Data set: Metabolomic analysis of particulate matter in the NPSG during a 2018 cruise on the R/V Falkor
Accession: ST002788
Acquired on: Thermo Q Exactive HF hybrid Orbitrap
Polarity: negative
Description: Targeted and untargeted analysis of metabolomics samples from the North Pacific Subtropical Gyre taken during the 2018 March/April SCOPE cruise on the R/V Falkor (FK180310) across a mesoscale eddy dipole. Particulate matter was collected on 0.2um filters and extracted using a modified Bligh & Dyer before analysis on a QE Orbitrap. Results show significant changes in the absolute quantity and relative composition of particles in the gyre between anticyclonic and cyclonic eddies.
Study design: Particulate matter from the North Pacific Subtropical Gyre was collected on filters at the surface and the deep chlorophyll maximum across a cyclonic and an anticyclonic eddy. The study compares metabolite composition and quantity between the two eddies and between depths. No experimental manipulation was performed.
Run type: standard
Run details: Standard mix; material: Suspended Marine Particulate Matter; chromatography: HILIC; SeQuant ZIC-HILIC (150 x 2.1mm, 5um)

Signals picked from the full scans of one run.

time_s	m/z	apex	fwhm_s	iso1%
460	171.102	9.4e4	15	-
462	146.071	1.5e5	40	-
462	63.999	1.1e5	10	-
463	137.940	1.7e5	21	-
464	293.176	8.8e4	6	-
466	60.977	1.1e5	11	-
467	135.944	3.0e5	28	-
468	217.108	1.1e5	25	-
468	117.091	7.0e4	7	-
469	111.019	1.4e5	18	-
469	89.023	9.8e4	18	-
469	307.140	9.1e4	8	-
470	84.008	1.1e5	12	-
470	157.015	9.8e4	11	-
470	171.102	7.3e4	8	-
471	60.870	5.9e5	20	-
471	60.974	1.5e5	58	-
471	189.077	1.5e5	8	-
471	160.051	1.5e5	7	-
471	216.089	1.4e5	10	-
471	202.073	1.0e5	6	-
471	90.009	9.1e4	6	-
473	174.974	9.3e4	24	-
473	158.007	7.1e4	10	-
473	154.946	9.9e4	9	-
474	212.834	1.2e5	6	-
476	220.179	8.4e4	23	-
477	346.872	2.3e5	29	-
477	214.832	1.3e5	44	-
478	116.071	1.4e5	9	-
478	328.906	1.3e5	84	-
479	142.962	1.2e5	14	-
479	230.967	9.1e4	10	-
480	65.013	5.9e5	5	-
480	92.024	5.8e5	6	-
480	145.051	5.4e5	6	-
480	82.029	5.0e5	6	-
480	130.040	4.1e5	10	-
480	82.040	4.0e5	6	-
480	136.051	3.9e5	11	-
480	66.009	3.7e5	5	-
480	150.066	3.2e5	6	-
480	110.035	2.7e5	4	-
480	138.066	2.6e5	5	-
480	124.051	2.5e5	8	-
480	122.035	2.4e5	4	-
480	133.051	2.4e5	10	-
480	149.046	1.9e5	10	-
480	125.035	1.9e5	5	-
480	75.008	1.8e5	68	-
480	93.008	1.5e5	5	-
480	99.019	1.3e5	9	-
480	291.145	8.7e4	14	-
481	348.870	1.6e5	75	-
481	108.019	1.4e5	9	-
482	256.947	1.6e5	69	-
482	60.976	1.5e5	9	-
483	61.017	6.2e5	5	-
483	152.970	1.1e5	23	-
483	136.978	1.0e5	7	-
483	61.009	1.3e5	13	-
483	151.025	1.3e5	13	-
483	124.121	1.3e5	13	-
483	100.039	1.0e5	18	-
484	165.019	1.4e5	39	-
484	428.837	1.0e5	5	-
486	61.004	1.8e5	37	-
486	172.062	1.8e5	7	-
487	61.027	3.4e5	37	-
488	61.027	2.3e5	52	-
488	233.103	1.3e5	87	-
489	258.782	2.7e5	37	-
489	227.339	1.9e5	39	-
489	263.114	1.2e5	67	-
489	115.039	1.1e5	21	-
491	80.964	2.9e5	30	-
491	260.781	1.9e5	13	-
491	99.044	1.2e5	51	-
492	304.681	4.1e5	41	-
492	245.103	1.3e5	10	-
492	481.752	1.0e5	9	-
492	172.976	4.8e5	12	-
492	306.678	3.0e5	42	-
492	226.761	2.7e5	11	-
492	198.956	2.4e5	8	-
492	296.687	2.2e5	6	-
492	294.689	1.8e5	9	-
492	60.979	1.7e5	19	-
492	152.970	1.3e5	41	-
492	174.974	1.2e5	12	-
493	220.767	4.2e5	25	-
495	394.817	4.0e5	27	-
496	180.826	5.3e5	18	-
496	171.847	4.1e5	40	-
496	60.956	3.1e5	14	-
497	282.085	3.5e5	14	-
498	184.822	5.9e5	16	-
498	60.869	5.1e5	11	-
498	129.091	1.3e5	55	-
498	214.080	1.2e5	11	-
499	307.678	4.1e5	26	-
499	227.341	2.0e5	25	-
500	110.035	5.0e5	5	-
500	107.024	3.4e5	6	-
500	124.051	3.0e5	11	-
500	99.019	1.9e5	24	-
500	202.073	1.2e5	6	-
500	171.138	1.1e5	7	-
500	231.087	1.0e5	21	-
501	93.033	3.2e5	44	-
501	155.001	2.7e5	40	-
501	256.784	1.7e5	37	-
501	201.113	1.6e5	47	-
501	111.055	3.4e5	9	-
501	138.066	2.8e5	9	-
502	68.013	5.5e5	7	-
502	107.043	4.2e5	6	-
502	137.035	1.9e5	5	-
502	300.685	1.5e5	26	-
502	97.040	1.5e5	5	-
503	60.967	6.0e5	16	-
503	146.071	1.5e5	6	-
503	193.973	1.1e5	46	-
503	101.023	8.5e4	5	-
504	191.975	3.7e5	58	-
504	61.009	1.7e5	21	-
505	60.967	2.7e5	4	-
505	213.073	1.3e5	45	-
507	134.960	4.7e5	113	-
507	243.124	1.6e5	7	-
507	198.956	1.5e5	39	-
508	302.683	3.2e5	17	-
508	84.008	1.6e5	19	-
508	273.098	8.7e4	9	-
509	61.010	1.3e5	7	-
509	116.949	7.0e4	7	-
510	201.077	1.8e5	14	-
510	96.911	1.4e5	11	-
510	273.135	1.3e5	35	-
510	135.055	1.3e5	14	-
510	120.056	6.4e5	4	-
510	171.067	6.4e5	5	-
510	131.035	6.3e5	6	-
510	121.051	6.0e5	4	-
510	118.040	4.8e5	5	-
510	157.051	4.4e5	5	-
510	134.035	4.3e5	5	-
510	136.051	3.8e5	5	-
510	159.067	3.8e5	5	-
510	107.043	3.4e5	5	-
510	147.067	3.1e5	5	-
510	133.051	3.0e5	8	-
510	144.056	3.0e5	5	-
510	90.009	2.8e5	27	-
510	146.071	2.6e5	3	-
510	160.051	2.5e5	5	-
510	162.066	2.4e5	19	-
510	177.077	2.4e5	7	-
510	189.077	2.2e5	21	-
510	173.082	2.1e5	9	-
510	187.062	2.0e5	12	-
510	96.056	1.8e5	43	-
510	121.040	1.7e5	23	-
510	158.072	1.1e5	14	-
511	65.013	6.4e5	6	-
511	66.009	3.4e5	27	-
511	95.024	2.9e5	14	-
511	108.019	2.1e5	15	-
512	308.676	1.7e5	40	-
512	157.015	1.2e5	52	-
512	136.957	9.5e4	7	-
513	111.055	2.9e5	13	-
513	125.035	2.0e5	23	-
513	137.939	1.3e5	8	-
514	220.179	9.1e4	5	-
514	245.103	8.2e4	10	-
516	171.138	8.2e4	5	-
517	260.781	1.6e5	14	-
517	481.752	1.2e5	9	-
517	263.114	1.0e5	21	-
517	243.124	8.6e4	12	-
518	60.870	4.7e5	16	-
518	61.009	1.7e5	16	-
519	148.051	6.2e5	8	-
519	118.040	5.8e5	4	-
519	171.067	5.8e5	7	-
519	82.040	4.8e5	5	-
519	150.066	4.8e5	5	-
519	123.055	4.5e5	5	-
519	163.062	4.4e5	17	-
519	133.051	4.0e5	7	-
519	122.035	3.9e5	7	-
519	65.997	3.8e5	7	-
519	186.078	3.8e5	9	-
519	175.062	3.4e5	14	-
519	110.035	3.4e5	7	-
519	86.024	2.9e5	12	-
519	149.046	2.9e5	17	-
519	190.073	2.2e5	10	-
519	172.062	2.2e5	25	-
